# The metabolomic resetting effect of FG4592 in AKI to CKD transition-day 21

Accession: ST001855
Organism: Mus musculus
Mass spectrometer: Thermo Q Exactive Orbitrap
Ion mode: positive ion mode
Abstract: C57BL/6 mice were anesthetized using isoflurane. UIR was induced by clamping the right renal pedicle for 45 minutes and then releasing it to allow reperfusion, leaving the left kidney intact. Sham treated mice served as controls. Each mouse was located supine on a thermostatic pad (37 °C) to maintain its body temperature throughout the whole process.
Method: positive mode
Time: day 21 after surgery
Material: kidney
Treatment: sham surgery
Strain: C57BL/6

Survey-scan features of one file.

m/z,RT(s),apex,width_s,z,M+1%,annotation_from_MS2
130.0,34,8.4e6,5,1,6,
127.0,34,7.3e6,5,1,6,
170.0,34,4.6e6,8,-,-,
155.0,35,7.7e6,10,1,5,
145.0,35,7.5e6,8,1,13,C6H9O4+
159.0,35,4.7e6,38,-,-,
144.1,35,4.0e6,7,-,-,
149.0,36,2.0e7,4,-,-,
279.2,36,1.8e7,6,-,-,
100.1,38,3.9e7,7,1,6,
130.0,38,9.8e6,6,1,5,
104.1,38,9.0e6,11,1,7,
127.0,38,7.0e6,6,1,6,
145.1,39,5.0e6,6,-,-,
279.2,41,2.2e7,5,-,-,
130.0,41,8.2e6,7,1,5,
127.0,41,6.1e6,5,1,7,
149.0,42,2.2e7,6,1,1,
100.1,43,3.9e7,8,-,-,
145.0,46,5.4e6,26,-,-,C6H9O4+
149.0,48,2.5e7,9,1,0,
130.0,48,7.7e6,16,-,-,
100.1,49,4.0e7,17,-,-,
118.1,49,5.4e6,29,-,-,
149.0,54,2.6e7,7,1,1,
279.2,55,2.6e7,13,-,-,
149.0,58,2.6e7,7,1,1,
130.1,59,6.2e6,6,-,-,
127.0,61,4.2e6,14,-,-,
149.0,64,2.7e7,7,1,9,
100.1,65,3.8e7,13,1,6,
324.2,65,4.8e6,35,1,20,C18H30NO4+
280.2,65,4.5e6,44,-,-,
149.0,68,2.5e7,13,1,10,
128.0,69,8.6e7,5,1,7,
94.0,69,2.4e7,5,-,-,
146.0,69,1.6e7,5,1,6,
141.1,69,7.6e6,8,1,5,
151.0,70,2.1e8,5,1,4,
110.0,70,4.7e7,9,1,4,
